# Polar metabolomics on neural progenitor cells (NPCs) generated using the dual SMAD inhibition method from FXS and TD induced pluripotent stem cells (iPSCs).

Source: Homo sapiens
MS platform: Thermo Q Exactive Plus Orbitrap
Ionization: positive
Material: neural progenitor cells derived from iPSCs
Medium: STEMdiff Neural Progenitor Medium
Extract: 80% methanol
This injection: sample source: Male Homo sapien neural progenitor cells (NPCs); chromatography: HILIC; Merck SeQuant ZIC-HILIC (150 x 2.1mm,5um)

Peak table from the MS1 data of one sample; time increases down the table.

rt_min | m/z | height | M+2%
7.35 | 239.128 | 7.7e4 | -
7.35 | 157.080 | 7.3e4 | -
7.35 | 140.011 | 6.9e4 | -
7.35 | 186.160 | 6.8e4 | -
7.35 | 141.006 | 6.7e4 | -
7.35 | 155.107 | 6.0e4 | -
7.35 | 285.014 | 5.8e4 | -
7.35 | 292.036 | 4.2e4 | -
7.37 | 300.165 | 6.8e5 | -
7.37 | 277.199 | 3.8e5 | -
7.37 | 203.103 | 3.2e5 | -
7.37 | 117.066 | 2.2e5 | -
7.37 | 406.132 | 2.1e5 | -
7.37 | 220.133 | 1.9e5 | -
7.37 | 149.060 | 1.6e5 | -
7.37 | 284.164 | 1.6e5 | -
7.37 | 429.208 | 1.5e5 | -
7.37 | 380.241 | 1.1e5 | -
7.37 | 176.092 | 8.5e4 | -
7.37 | 101.060 | 8.4e4 | -
7.37 | 293.063 | 7.6e4 | -
7.37 | 267.173 | 6.7e4 | -
7.37 | 178.098 | 6.4e4 | -
7.37 | 760.585 | 5.1e4 | -
7.39 | 204.087 | 2.9e5 | -
7.39 | 212.087 | 1.2e5 | -
7.39 | 147.076 | 1.1e5 | -
7.39 | 289.049 | 1.1e5 | -
7.39 | 423.141 | 1.1e5 | -
7.39 | 241.032 | 9.9e4 | -
7.39 | 446.216 | 7.6e4 | -
7.39 | 126.895 | 7.2e4 | -
7.39 | 207.087 | 6.6e4 | -
7.39 | 362.211 | 6.3e4 | -
7.39 | 94.066 | 6.3e4 | -
7.42 | 332.118 | 6.2e5 | -
7.42 | 168.077 | 4.3e5 | -
7.42 | 309.042 | 3.5e5 | -
7.42 | 384.150 | 2.5e5 | -
7.42 | 331.121 | 1.8e5 | -
7.42 | 295.042 | 1.7e5 | -
7.42 | 272.134 | 1.7e5 | -
7.42 | 255.107 | 1.5e5 | -
7.42 | 138.055 | 1.5e5 | -
7.42 | 254.069 | 1.4e5 | -
7.42 | 212.106 | 1.3e5 | -
7.42 | 410.095 | 1.2e5 | -
7.42 | 330.129 | 1.1e5 | -
7.42 | 186.076 | 1.1e5 | -
7.42 | 332.075 | 1.1e5 | -
7.42 | 227.102 | 9.8e4 | -
7.42 | 220.064 | 8.9e4 | -
7.42 | 374.155 | 8.5e4 | -
7.42 | 308.045 | 7.7e4 | -
7.42 | 472.240 | 6.7e4 | -
7.42 | 270.119 | 5.8e4 | -
7.42 | 189.087 | 4.6e4 | -
7.44 | 262.128 | 5.4e5 | -
7.44 | 80.948 | 4.8e5 | -
7.44 | 303.090 | 2.9e5 | -
7.44 | 286.063 | 2.3e5 | -
7.44 | 192.087 | 1.7e5 | -
7.44 | 382.064 | 1.7e5 | -
7.44 | 222.097 | 1.5e5 | -
7.44 | 245.113 | 1.2e5 | -
7.44 | 366.140 | 8.8e4 | -
7.44 | 200.962 | 8.5e4 | -
7.44 | 118.069 | 5.9e4 | -
7.47 | 447.172 | 3.0e5 | -
7.47 | 251.039 | 1.9e5 | -
7.47 | 264.108 | 1.4e5 | -
7.47 | 198.965 | 1.0e5 | -
7.47 | 164.930 | 9.0e4 | -
7.47 | 137.071 | 8.5e4 | -
7.47 | 234.108 | 5.7e4 | -
7.49 | 322.107 | 6.5e5 | -
7.49 | 236.150 | 2.6e5 | -
7.49 | 147.065 | 2.2e5 | -
7.49 | 391.960 | 1.9e5 | -
7.49 | 82.945 | 1.8e5 | -
7.49 | 379.128 | 1.2e5 | -
7.49 | 312.987 | 9.7e4 | -
7.49 | 226.109 | 9.7e4 | -
7.49 | 158.981 | 8.6e4 | -
7.49 | 233.028 | 8.1e4 | -
7.49 | 200.113 | 6.9e4 | -
7.49 | 663.453 | 6.6e4 | -
7.49 | 209.083 | 6.3e4 | -
7.49 | 291.119 | 5.7e4 | -
7.49 | 383.217 | 5.1e4 | -
7.51 | 129.055 | 3.6e5 | -
7.51 | 313.983 | 3.1e5 | -
7.51 | 165.076 | 2.9e5 | -
7.51 | 111.044 | 2.6e5 | -
7.51 | 83.050 | 1.7e5 | -
7.51 | 350.101 | 1.4e5 | -
7.51 | 99.044 | 8.4e4 | -
7.51 | 154.980 | 7.3e4 | -
7.51 | 175.090 | 6.5e4 | -
7.54 | 230.186 | 8.9e4 | -
